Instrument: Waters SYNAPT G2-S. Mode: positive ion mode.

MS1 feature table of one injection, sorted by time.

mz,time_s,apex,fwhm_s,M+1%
165.021,323,4.2e2,3,-
423.219,323,3.6e2,5,-
352.199,324,4.3e2,2,-
254.166,324,3.5e2,2,-
355.130,325,3.6e2,1,-
165.023,326,5.4e2,6,-
230.052,330,4.9e2,6,-
148.014,330,4.6e2,3,-
407.226,332,5.8e2,2,-
230.055,332,4.8e2,5,-
433.238,332,4.1e2,1,-
279.094,333,3.5e2,2,-
423.216,333,4.6e2,2,-
432.253,333,4.2e2,3,25
408.215,334,3.5e2,2,-
231.635,335,4.4e2,1,-
408.218,336,5.8e2,5,-
230.055,336,4.7e2,2,-
352.197,338,3.8e2,2,23
231.635,339,6.5e2,1,-
279.094,340,4.7e2,2,-
423.216,341,4.0e2,9,-
291.139,341,3.4e2,1,-
463.244,341,3.7e2,2,-
433.237,345,3.6e2,1,-
237.635,346,3.7e2,5,-
230.056,346,4.0e2,4,-
254.164,348,3.4e2,4,-
230.053,349,4.7e2,5,-
148.012,350,4.7e2,3,-
352.198,350,4.5e2,3,-
432.255,351,5.1e2,3,-
477.262,351,3.6e2,2,-
433.237,352,4.8e2,2,-
148.015,353,4.8e2,2,-
477.263,354,4.2e2,5,29
237.637,357,4.2e2,2,-
291.138,357,3.6e2,1,-
148.015,357,3.9e2,4,-
352.201,359,3.6e2,2,-
